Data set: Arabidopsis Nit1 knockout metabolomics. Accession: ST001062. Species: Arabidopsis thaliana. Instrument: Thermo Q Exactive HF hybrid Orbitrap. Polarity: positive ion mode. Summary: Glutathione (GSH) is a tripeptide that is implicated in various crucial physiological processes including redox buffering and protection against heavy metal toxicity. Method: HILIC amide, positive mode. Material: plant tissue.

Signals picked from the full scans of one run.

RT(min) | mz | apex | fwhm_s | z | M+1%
1.31 | 252.1574 | 1.3e6 | 2 | - | -
1.32 | 142.0865 | 2.0e6 | 3 | 1 | 8
1.32 | 209.1176 | 1.6e6 | 2 | - | -
1.32 | 143.1181 | 1.3e6 | 2 | - | -
1.33 | 400.1245 | 6.0e6 | 2 | 1 | 18
1.33 | 200.1284 | 1.9e6 | 2 | - | -
1.34 | 198.1492 | 5.3e6 | 2 | - | -
1.34 | 216.1597 | 4.8e6 | 2 | - | -
1.34 | 453.3694 | 4.0e6 | 2 | 1 | 29
1.34 | 282.0291 | 2.4e6 | 2 | - | -
1.34 | 264.0298 | 1.3e6 | 2 | - | -
1.34 | 237.0873 | 9.2e6 | 2 | 1 | 12
1.34 | 193.1260 | 9.1e6 | 2 | - | -
1.34 | 250.0028 | 6.3e6 | 2 | - | -
1.34 | 135.0476 | 5.4e6 | 2 | 1 | 6
1.34 | 96.0445 | 4.4e6 | 1 | - | -
1.34 | 279.1199 | 3.9e6 | 1 | - | -
1.34 | 102.0552 | 3.8e6 | 4 | - | -
1.34 | 224.0235 | 3.8e6 | 2 | - | -
1.34 | 114.0552 | 3.4e6 | 2 | - | -
1.34 | 209.0811 | 2.9e6 | 2 | 1 | 9
1.34 | 124.1123 | 2.0e6 | 1 | - | -
1.34 | 184.1335 | 1.7e6 | 2 | - | -
1.34 | 153.0912 | 1.6e6 | 2 | - | -
1.34 | 125.0711 | 1.5e6 | 2 | - | -
1.35 | 294.0291 | 9.7e6 | 2 | - | -
1.35 | 162.0407 | 9.5e6 | 1 | 1 | 12
1.35 | 323.1242 | 8.3e6 | 1 | 1 | 15
1.35 | 180.0691 | 6.8e6 | 2 | - | -
1.35 | 306.0976 | 4.7e6 | 1 | - | -
1.35 | 156.1021 | 4.6e6 | 2 | - | -
1.35 | 142.1228 | 4.1e6 | 2 | - | -
1.35 | 178.0357 | 3.2e6 | 8 | 1 | 8
1.35 | 174.1127 | 2.7e6 | 2 | - | -
1.35 | 154.0976 | 2.7e6 | 1 | - | -
1.35 | 219.0767 | 2.6e6 | 2 | - | -
1.35 | 212.0234 | 2.2e6 | 2 | - | -
1.35 | 132.1021 | 2.2e6 | 2 | - | -
1.35 | 207.1054 | 2.2e6 | 1 | - | -
1.35 | 252.0184 | 2.0e6 | 1 | - | -
1.35 | 195.9922 | 1.5e6 | 2 | - | -
1.35 | 130.0864 | 1.5e6 | 2 | - | -
1.35 | 438.1765 | 1.4e6 | 2 | 1 | 26
1.35 | 152.1071 | 1.4e6 | 2 | - | -
1.36 | 86.0602 | 6.3e6 | 1 | - | -
1.36 | 571.4729 | 5.1e6 | 2 | 1 | 37
1.36 | 760.5133 | 4.6e6 | 2 | 1 | 45
1.36 | 573.4888 | 3.6e6 | 2 | 1 | 45
1.36 | 762.5284 | 3.1e6 | 2 | 1 | 45
1.36 | 130.0501 | 3.1e6 | 2 | - | -
1.36 | 251.0886 | 3.1e6 | 2 | - | -
1.36 | 194.0672 | 2.8e6 | 1 | - | -
1.36 | 97.0398 | 2.7e6 | 2 | - | -
1.36 | 321.1482 | 2.6e6 | 2 | - | -
1.36 | 137.0599 | 2.6e6 | 2 | - | -
1.36 | 130.0653 | 2.5e6 | 2 | - | -
1.36 | 266.0341 | 2.4e6 | 2 | - | -
1.36 | 191.0852 | 2.0e6 | 2 | - | -
1.36 | 575.5044 | 1.5e6 | 2 | 1 | 41
1.36 | 303.1349 | 1.3e6 | 2 | 1 | 19
1.36 | 182.0815 | 7.9e6 | 2 | 1 | 9
1.36 | 207.0655 | 4.4e6 | 2 | - | -
1.36 | 610.2139 | 4.3e6 | 2 | 1 | 30
1.36 | 365.1713 | 4.1e6 | 2 | - | -
1.36 | 164.0708 | 3.5e6 | 2 | 1 | 10
1.36 | 283.1756 | 3.4e6 | 2 | - | -
1.36 | 549.4885 | 2.9e6 | 2 | 1 | 37
1.36 | 579.5355 | 2.7e6 | 2 | 1 | 41
1.36 | 229.0710 | 2.1e6 | 2 | - | -
1.36 | 162.0585 | 1.8e6 | 2 | - | -
1.36 | 264.1082 | 1.7e6 | 2 | - | -
1.36 | 192.0770 | 1.5e6 | 2 | - | -
1.36 | 593.1870 | 1.3e6 | 2 | - | -
1.37 | 256.1758 | 1.2e7 | 2 | 1 | 11
1.37 | 354.0682 | 7.3e6 | 2 | 1 | 13
1.37 | 212.1496 | 3.9e6 | 2 | - | -
1.37 | 524.1770 | 1.8e6 | 2 | 1 | 27
1.37 | 374.1451 | 1.5e6 | 2 | - | -
1.38 | 388.2547 | 1.0e7 | 2 | 1 | 18
1.38 | 221.0924 | 7.6e6 | 2 | 1 | 12
1.38 | 432.2811 | 6.6e6 | 2 | 1 | 18
1.38 | 834.5407 | 6.2e6 | 2 | 1 | 50
1.38 | 84.0446 | 6.0e6 | 1 | 1 | 8
1.38 | 279.1378 | 4.9e6 | 2 | - | -
1.38 | 149.0746 | 3.9e6 | 2 | - | -
1.38 | 476.3073 | 3.1e6 | 2 | 1 | 22
1.38 | 601.2665 | 1.4e6 | 2 | 1 | 33
1.38 | 261.1272 | 1.3e6 | 2 | 1 | 11
1.38 | 341.2441 | 1.3e6 | 2 | 1 | 17
1.38 | 144.9824 | 6.1e6 | 3 | - | -
1.38 | 164.0742 | 5.8e6 | 3 | 1 | 7
1.38 | 146.9805 | 2.8e6 | 4 | - | -
1.38 | 111.0555 | 1.6e6 | 2 | - | -
1.38 | 279.0980 | 1.3e6 | 2 | - | -
1.39 | 191.0817 | 1.0e7 | 2 | 1 | 11
1.40 | 89.0711 | 9.0e6 | 2 | 1 | 3
1.40 | 252.0185 | 8.9e6 | 2 | 1 | 7
1.40 | 410.1308 | 4.2e6 | 2 | 1 | 19
1.40 | 118.0653 | 1.9e6 | 14 | - | -
1.40 | 181.0974 | 1.8e6 | 2 | - | -
